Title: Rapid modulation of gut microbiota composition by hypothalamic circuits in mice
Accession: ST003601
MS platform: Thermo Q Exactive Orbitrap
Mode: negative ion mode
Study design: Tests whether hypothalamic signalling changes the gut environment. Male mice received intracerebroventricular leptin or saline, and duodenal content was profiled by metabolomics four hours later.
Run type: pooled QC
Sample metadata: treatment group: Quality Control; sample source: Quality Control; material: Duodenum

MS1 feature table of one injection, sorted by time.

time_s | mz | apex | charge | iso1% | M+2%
579 | 72.993 | 9.5e4 | - | - | -
579 | 344.183 | 8.5e4 | - | - | -
579 | 211.932 | 8.4e4 | - | - | -
579 | 326.095 | 7.8e4 | - | - | -
579 | 144.993 | 7.5e4 | - | - | -
579 | 100.005 | 6.1e4 | - | - | -
579 | 84.944 | 5.1e4 | - | - | -
579 | 133.057 | 4.9e4 | - | - | -
579 | 249.922 | 3.4e4 | - | - | -
582 | 150.024 | 5.9e5 | - | - | -
582 | 381.172 | 4.2e5 | - | - | -
582 | 357.214 | 2.4e5 | - | - | -
582 | 169.052 | 2.2e5 | - | - | -
582 | 314.172 | 1.8e5 | - | - | -
582 | 66.010 | 1.8e5 | - | - | -
582 | 294.123 | 1.7e5 | - | - | -
582 | 642.348 | 1.7e5 | - | - | -
582 | 142.983 | 1.2e5 | - | - | -
582 | 165.032 | 5.6e4 | - | - | -
582 | 156.006 | 5.4e4 | - | - | -
582 | 92.035 | 5.4e4 | - | - | -
582 | 114.021 | 5.2e4 | - | - | -
582 | 69.009 | 4.7e4 | - | - | -
585 | 193.816 | 6.4e5 | - | - | -
585 | 594.241 | 4.8e5 | - | - | -
585 | 219.846 | 3.2e5 | - | - | -
585 | 334.144 | 3.1e5 | - | - | -
585 | 253.096 | 3.1e5 | - | - | -
585 | 190.929 | 3.0e5 | - | - | -
585 | 221.843 | 2.4e5 | - | - | -
585 | 297.119 | 2.2e5 | - | - | -
585 | 488.272 | 1.8e5 | - | - | -
585 | 205.840 | 1.7e5 | - | - | -
585 | 512.268 | 1.6e5 | - | - | -
585 | 463.186 | 1.5e5 | - | - | -
585 | 470.262 | 1.4e5 | - | - | -
585 | 395.170 | 1.2e5 | - | - | -
585 | 456.246 | 6.4e4 | - | - | -
585 | 397.168 | 4.7e4 | - | - | -
588 | 278.114 | 5.6e5 | - | - | -
588 | 219.081 | 4.9e5 | - | - | -
588 | 292.130 | 1.9e5 | - | - | -
588 | 545.293 | 1.7e5 | - | - | -
588 | 214.881 | 1.4e5 | - | - | -
588 | 63.993 | 1.2e5 | - | - | -
588 | 126.906 | 9.0e4 | - | - | -
588 | 107.995 | 6.5e4 | - | - | -
588 | 173.058 | 6.4e4 | - | - | -
588 | 153.032 | 4.5e4 | - | - | -
588 | 125.930 | 4.3e4 | - | - | -
592 | 259.130 | 6.9e5 | 1 | 12 | -
592 | 131.036 | 6.2e5 | - | - | -
592 | 149.047 | 5.0e5 | - | - | -
592 | 87.009 | 4.8e5 | - | - | -
592 | 330.167 | 3.9e5 | 1 | 11 | -
592 | 82.955 | 3.9e5 | - | - | -
592 | 80.966 | 3.2e5 | - | - | -
592 | 269.088 | 2.1e5 | - | - | -
592 | 133.020 | 1.7e5 | - | - | -
592 | 85.030 | 1.6e5 | - | - | -
592 | 324.133 | 1.5e5 | - | - | -
592 | 585.290 | 1.5e5 | - | - | -
592 | 341.183 | 1.4e5 | - | - | -
592 | 387.189 | 1.3e5 | - | - | -
592 | 445.230 | 1.3e5 | - | - | -
592 | 263.017 | 1.1e5 | - | - | -
592 | 90.991 | 1.0e5 | - | - | -
592 | 125.026 | 9.4e4 | - | - | -
592 | 138.861 | 6.3e4 | - | - | -
592 | 134.051 | 5.2e4 | - | - | -
592 | 115.041 | 5.0e4 | - | - | -
592 | 166.016 | 4.8e4 | - | - | -
592 | 156.068 | 4.0e4 | - | - | -
595 | 90.982 | 2.7e5 | - | - | -
595 | 332.183 | 2.6e5 | - | - | -
595 | 401.204 | 2.4e5 | - | - | -
595 | 248.054 | 2.3e5 | - | - | -
595 | 84.952 | 1.3e5 | - | - | -
595 | 417.236 | 1.2e5 | - | - | -
595 | 285.083 | 9.7e4 | - | - | -
595 | 122.977 | 9.0e4 | - | - | -
595 | 349.152 | 7.6e4 | - | - | -
595 | 486.256 | 6.6e4 | - | - | -
595 | 500.272 | 6.3e4 | - | - | -
595 | 94.012 | 6.1e4 | - | - | -
595 | 141.987 | 5.7e4 | - | - | -
595 | 342.167 | 5.6e4 | - | - | -
595 | 499.289 | 5.5e4 | - | - | -
595 | 90.985 | 4.0e4 | - | - | -
595 | 135.022 | 3.3e4 | - | - | -
598 | 386.204 | 4.4e5 | - | - | -
598 | 329.183 | 3.7e5 | - | - | -
598 | 359.194 | 2.3e5 | - | - | -
598 | 133.011 | 2.3e5 | - | - | -
598 | 412.220 | 1.7e5 | - | - | -
598 | 365.160 | 1.5e5 | - | - | -
598 | 391.166 | 1.5e5 | - | - | -
598 | 96.010 | 1.2e5 | - | - | -
598 | 430.231 | 1.2e5 | - | - | -
598 | 358.118 | 8.2e4 | - | - | -
598 | 132.975 | 5.8e4 | - | - | -
598 | 417.200 | 3.9e4 | - | - | -
601 | 245.114 | 6.9e5 | 1 | 12 | -
601 | 297.146 | 6.4e5 | - | - | -
601 | 133.021 | 2.2e5 | - | - | -
601 | 326.130 | 6.2e4 | - | - | -
601 | 304.236 | 4.9e4 | - | - | -
604 | 163.082 | 5.8e5 | - | - | -
604 | 135.020 | 3.4e5 | - | - | -
604 | 154.047 | 2.9e5 | - | - | -
604 | 133.011 | 2.4e5 | - | - | -
604 | 179.068 | 2.2e5 | - | - | -
604 | 273.020 | 2.0e5 | - | - | -
604 | 317.010 | 1.9e5 | - | - | -
604 | 409.186 | 1.6e5 | - | - | -
604 | 239.077 | 1.5e5 | - | - | -
604 | 360.178 | 1.1e5 | - | - | -
604 | 92.011 | 7.7e4 | - | - | -
604 | 310.932 | 5.4e4 | - | - | -
607 | 68.996 | 3.7e5 | - | - | -
607 | 90.981 | 3.5e5 | - | - | -
607 | 351.144 | 3.4e5 | - | - | -
607 | 233.930 | 3.2e5 | - | - | -
607 | 249.091 | 2.4e5 | - | - | -
607 | 390.870 | 2.3e5 | 1 | 26 | -
607 | 389.204 | 1.2e5 | - | - | -
607 | 91.013 | 1.1e5 | - | - | -
607 | 191.856 | 8.0e4 | - | - | -
607 | 250.942 | 2.9e4 | - | - | -
611 | 229.937 | 6.7e5 | - | - | -
611 | 378.163 | 4.1e5 | - | - | -
611 | 186.935 | 2.8e5 | - | - | -
611 | 203.937 | 2.4e5 | - | - | -
611 | 400.220 | 1.4e5 | - | - | -
611 | 352.151 | 1.4e5 | - | - | -
611 | 472.240 | 1.1e5 | - | - | -
611 | 142.945 | 9.5e4 | - | - | -
611 | 245.947 | 9.3e4 | - | - | -
611 | 112.989 | 8.6e4 | - | - | -
611 | 129.938 | 7.7e4 | - | - | -
611 | 223.046 | 7.7e4 | - | - | -
611 | 229.006 | 7.4e4 | - | - | -
611 | 408.881 | 7.1e4 | - | - | -
611 | 300.156 | 6.9e4 | - | - | -
611 | 161.010 | 6.9e4 | - | - | -
611 | 196.055 | 6.0e4 | - | - | -
611 | 80.965 | 5.8e4 | - | - | -
611 | 119.948 | 5.7e4 | - | - | -
611 | 327.094 | 5.1e4 | - | - | -
611 | 133.024 | 4.5e4 | - | - | -
611 | 143.953 | 4.5e4 | - | - | -
611 | 104.955 | 4.2e4 | - | - | -
611 | 158.940 | 3.5e4 | - | - | -
611 | 237.026 | 2.9e4 | - | - | -
614 | 248.922 | 5.3e5 | - | - | -
614 | 360.071 | 4.7e5 | - | - | -
614 | 244.130 | 3.1e5 | - | - | -
614 | 267.952 | 2.8e5 | - | - | -
614 | 249.942 | 2.7e5 | - | - | -
614 | 164.987 | 2.4e5 | - | - | -
614 | 405.145 | 2.3e5 | - | - | -
614 | 184.993 | 2.1e5 | - | - | -
614 | 345.178 | 1.7e5 | - | - | -
614 | 120.071 | 1.5e5 | - | - | -
614 | 188.943 | 1.4e5 | - | - | -
614 | 175.943 | 1.0e5 | - | - | -
614 | 223.900 | 9.7e4 | - | - | -
614 | 435.188 | 8.1e4 | - | - | -
614 | 185.867 | 7.1e4 | - | - | -
614 | 174.099 | 6.9e4 | - | - | -
614 | 205.036 | 6.1e4 | - | - | -
614 | 100.005 | 5.1e4 | - | - | -
617 | 287.052 | 4.5e5 | - | - | -
617 | 256.028 | 2.9e5 | - | - | -
617 | 174.057 | 2.6e5 | - | - | -
617 | 302.073 | 1.3e5 | - | - | -
617 | 214.880 | 6.7e4 | - | - | -
617 | 249.922 | 6.1e4 | - | - | -
617 | 202.930 | 3.9e4 | - | - | -
620 | 98.950 | 4.3e5 | - | - | -
620 | 332.125 | 1.7e5 | - | - | -
620 | 157.932 | 1.2e5 | - | - | -
620 | 185.948 | 7.4e4 | - | - | -
620 | 246.927 | 4.0e4 | - | - | -
623 | 254.015 | 6.6e5 | 1 | 6 | -
623 | 208.935 | 5.6e5 | - | - | -
623 | 235.954 | 5.2e5 | - | - | -
623 | 91.027 | 3.7e5 | - | - | -
623 | 444.210 | 3.0e5 | - | - | -
623 | 236.971 | 2.1e5 | - | - | -
623 | 112.989 | 1.5e5 | - | - | -
623 | 236.005 | 1.4e5 | - | - | -
623 | 375.188 | 1.4e5 | - | - | -
623 | 96.961 | 8.4e4 | - | - | -
623 | 124.956 | 8.4e4 | - | - | -
623 | 209.935 | 5.8e4 | - | - | -
623 | 236.953 | 5.7e4 | - | - | -
623 | 286.911 | 5.3e4 | - | - | -
623 | 116.908 | 4.8e4 | - | - | -
623 | 273.942 | 4.4e4 | - | - | -
623 | 237.951 | 4.2e4 | - | - | -
627 | 173.094 | 6.0e5 | - | - | -
627 | 318.167 | 2.3e5 | - | - | -
627 | 381.164 | 1.2e5 | - | - | -
627 | 159.973 | 9.0e4 | - | - | -
627 | 320.129 | 6.4e4 | - | - | -
627 | 371.194 | 5.3e4 | - | - | -
627 | 219.963 | 4.7e4 | - | - | -
627 | 124.021 | 4.3e4 | - | - | -
627 | 162.057 | 4.2e4 | - | - | -
630 | 90.981 | 3.5e5 | - | - | -
630 | 303.233 | 1.8e5 | - | - | -
630 | 614.317 | 1.1e5 | - | - | -
630 | 158.047 | 5.2e4 | - | - | -
630 | 227.937 | 5.0e4 | - | - | -
630 | 185.057 | 4.9e4 | - | - | -
630 | 181.073 | 4.6e4 | - | - | -
630 | 302.135 | 4.3e4 | - | - | -
630 | 114.991 | 4.0e4 | - | - | -
630 | 115.016 | 4.0e4 | - | - | -
630 | 165.031 | 3.9e4 | - | - | -
630 | 190.052 | 3.4e4 | - | - | -
630 | 172.063 | 3.4e4 | - | - | -
630 | 181.051 | 3.3e4 | - | - | -
633 | 154.059 | 5.8e5 | - | - | -
633 | 143.000 | 5.2e5 | - | - | -
633 | 155.000 | 4.6e5 | - | - | -
633 | 75.009 | 4.3e5 | - | - | -
633 | 71.014 | 4.1e5 | - | - | -
633 | 172.026 | 3.8e5 | - | - | -
633 | 154.016 | 3.7e5 | - | - | -
633 | 146.083 | 3.7e5 | - | - | -
633 | 274.141 | 3.6e5 | - | - | -
633 | 120.014 | 3.2e5 | - | - | -
633 | 205.066 | 3.1e5 | - | - | -
633 | 137.106 | 3.1e5 | - | - | -
633 | 190.019 | 3.1e5 | - | - | -
633 | 146.047 | 3.0e5 | - | - | -
633 | 147.031 | 2.8e5 | - | - | -
633 | 114.057 | 2.7e5 | - | - | -
633 | 116.037 | 2.1e5 | - | - | -
633 | 158.083 | 2.0e5 | - | - | -
633 | 193.036 | 1.9e5 | - | - | -
633 | 73.030 | 1.8e5 | - | - | -
633 | 145.052 | 1.8e5 | - | - | -
633 | 160.063 | 1.6e5 | - | - | -
633 | 133.021 | 1.6e5 | - | - | -
633 | 174.100 | 1.6e5 | - | - | -
633 | 197.067 | 1.4e5 | - | - | -
633 | 177.041 | 1.4e5 | - | - | -
633 | 144.925 | 1.3e5 | - | - | -
633 | 112.042 | 1.3e5 | - | - | -
633 | 125.001 | 1.3e5 | - | - | -
633 | 315.167 | 1.3e5 | - | - | -
633 | 190.055 | 1.3e5 | - | - | -
633 | 351.153 | 1.2e5 | - | - | -
633 | 103.005 | 1.2e5 | - | - | -
633 | 310.118 | 1.2e5 | - | - | -
633 | 151.062 | 1.1e5 | - | - | -
633 | 188.057 | 1.1e5 | - | - | -
633 | 196.075 | 1.1e5 | - | - | -
633 | 222.027 | 1.1e5 | - | - | -
633 | 172.099 | 1.1e5 | - | - | -
633 | 163.041 | 1.1e5 | - | - | -
633 | 88.005 | 1.0e5 | - | - | -
633 | 179.036 | 9.9e4 | - | - | -
633 | 178.052 | 9.8e4 | - | - | -
633 | 111.010 | 9.5e4 | - | - | -
633 | 337.137 | 9.2e4 | - | - | -
633 | 218.104 | 9.1e4 | - | - | -
633 | 346.162 | 8.8e4 | - | - | -
633 | 248.078 | 8.6e4 | - | - | -
633 | 113.001 | 8.6e4 | - | - | -
633 | 122.026 | 8.4e4 | - | - | -
633 | 159.031 | 8.3e4 | - | - | -
633 | 187.098 | 8.2e4 | - | - | -
633 | 144.031 | 8.1e4 | - | - | -
633 | 192.067 | 7.9e4 | - | - | -
633 | 157.038 | 6.5e4 | - | - | -
633 | 176.094 | 6.4e4 | - | - | -
633 | 165.057 | 6.3e4 | - | - | -
633 | 132.031 | 6.0e4 | - | - | -
633 | 373.173 | 5.9e4 | - | - | -
633 | 176.040 | 5.7e4 | - | - | -
633 | 416.216 | 5.5e4 | - | - | -
633 | 295.228 | 5.3e4 | - | - | -
633 | 201.089 | 5.1e4 | - | - | -
633 | 281.249 | 4.9e4 | - | - | -
633 | 131.047 | 4.8e4 | - | - | -
633 | 156.031 | 4.7e4 | - | - | -
633 | 150.041 | 4.6e4 | - | - | -
633 | 187.936 | 4.3e4 | - | - | -
633 | 147.013 | 4.1e4 | - | - | -
633 | 210.078 | 2.7e4 | - | - | -
636 | 301.152 | 5.4e5 | 1 | 12 | -
636 | 244.130 | 4.6e5 | - | - | -
636 | 86.000 | 4.3e5 | - | - | -
636 | 258.146 | 4.2e5 | - | - | -
636 | 146.967 | 3.1e5 | - | - | -
636 | 277.086 | 2.4e5 | - | - | -
636 | 116.930 | 1.4e5 | - | - | -
636 | 182.981 | 9.7e4 | - | - | -
636 | 159.067 | 8.3e4 | - | - | -
636 | 237.062 | 8.3e4 | - | - | -
636 | 453.286 | 7.9e4 | - | - | -
636 | 125.037 | 7.5e4 | - | - | -
636 | 140.037 | 7.3e4 | - | - | -
636 | 180.974 | 7.1e4 | - | - | -
636 | 187.073 | 6.3e4 | - | - | -
636 | 157.013 | 5.0e4 | - | - | -
636 | 84.944 | 4.8e4 | - | - | -
636 | 154.948 | 4.7e4 | - | - | -
636 | 348.123 | 4.2e4 | - | - | -
636 | 141.021 | 4.1e4 | - | - | -
636 | 117.057 | 3.9e4 | - | - | -
636 | 194.083 | 2.8e4 | - | - | -
639 | 80.966 | 1.8e5 | - | - | -
639 | 152.987 | 1.7e5 | - | - | -
639 | 221.031 | 6.9e4 | - | - | -
642 | 203.104 | 5.2e5 | - | - | -
642 | 174.908 | 4.5e5 | - | - | -
642 | 269.088 | 5.9e4 | - | - | -
646 | 185.094 | 1.2e5 | - | - | -
646 | 91.021 | 8.4e4 | - | - | -
646 | 90.986 | 8.2e4 | - | - | -
649 | 317.126 | 1.0e5 | - | - | -
649 | 467.301 | 8.4e4 | - | - | -
649 | 120.929 | 7.9e4 | - | - | -
649 | 364.870 | 7.2e4 | - | - | -
649 | 91.017 | 6.1e4 | - | - | -
649 | 230.067 | 3.6e4 | - | - | -
652 | 464.805 | 6.0e5 | - | - | -
652 | 214.920 | 5.2e5 | - | - | -
652 | 91.028 | 3.9e5 | - | - | -
652 | 118.932 | 2.5e5 | - | - | -
652 | 172.987 | 1.1e5 | - | - | -
652 | 196.947 | 1.1e5 | - | - | -
655 | 243.062 | 3.9e4 | - | - | -
655 | 253.145 | 3.2e4 | - | - | -
659 | 125.006 | 5.3e5 | - | - | -
662 | 163.026 | 4.6e5 | - | - | -
662 | 191.996 | 4.2e5 | - | - | -
662 | 68.996 | 3.7e5 | - | - | -
662 | 102.021 | 2.4e5 | - | - | -
662 | 196.074 | 1.1e5 | - | - | -
662 | 124.042 | 1.0e5 | - | - | -
662 | 190.095 | 5.5e4 | - | - | -
665 | 341.109 | 6.5e5 | - | - | -
665 | 130.052 | 5.9e5 | - | - | -
665 | 377.086 | 5.6e5 | - | - | -
665 | 160.063 | 4.9e5 | - | - | -
665 | 187.110 | 4.7e5 | - | - | -
665 | 201.125 | 3.8e5 | - | - | -
665 | 224.078 | 2.3e5 | - | - | -
665 | 229.156 | 1.2e5 | - | - | -
665 | 137.037 | 1.0e5 | - | - | -
665 | 475.130 | 8.2e4 | - | - | -
665 | 144.925 | 7.4e4 | - | - | -
665 | 178.073 | 6.5e4 | - | - | -
665 | 114.021 | 4.8e4 | - | - | -
665 | 213.125 | 3.7e4 | - | - | -
668 | 304.151 | 6.5e5 | - | - | -
668 | 128.934 | 6.1e5 | - | - | -
668 | 173.010 | 4.3e5 | - | - | -
668 | 218.964 | 4.1e5 | - | - | -
668 | 172.959 | 3.8e5 | - | - | -
668 | 274.140 | 3.8e5 | - | - | -
668 | 345.178 | 3.6e5 | - | - | -
668 | 187.943 | 3.5e5 | - | - | -
668 | 232.931 | 3.0e5 | - | - | -
668 | 155.000 | 2.9e5 | - | - | -
668 | 135.020 | 2.8e5 | - | - | -
668 | 500.247 | 2.3e5 | - | - | -
668 | 82.955 | 2.2e5 | - | - | -
668 | 229.937 | 2.0e5 | - | - | -
668 | 203.937 | 1.8e5 | - | - | -
668 | 83.026 | 1.5e5 | - | - | -
668 | 169.052 | 1.2e5 | - | - | -
668 | 130.931 | 1.2e5 | - | - | -
668 | 72.993 | 1.1e5 | - | - | -
668 | 145.052 | 1.0e5 | - | - | -
668 | 158.083 | 1.0e5 | - | - | -
668 | 103.005 | 9.7e4 | - | - | -
668 | 84.010 | 9.7e4 | - | - | -
668 | 191.021 | 9.4e4 | - | - | -
668 | 514.283 | 7.6e4 | - | - | -
668 | 208.083 | 6.6e4 | - | - | -
668 | 116.930 | 6.4e4 | - | - | -
668 | 267.953 | 5.0e4 | - | - | -
668 | 231.135 | 5.0e4 | - | - | -
668 | 286.141 | 4.6e4 | - | - | -
668 | 144.993 | 4.4e4 | - | - | -
668 | 91.020 | 4.4e4 | - | - | -
668 | 117.057 | 4.0e4 | - | - | -
671 | 72.009 | 6.9e5 | - | - | -
671 | 122.059 | 5.9e5 | - | - | -
671 | 196.029 | 3.3e5 | - | - | -
671 | 180.067 | 2.5e5 | - | - | -
671 | 133.010 | 1.5e5 | - | - | -
671 | 302.047 | 1.5e5 | - | - | -
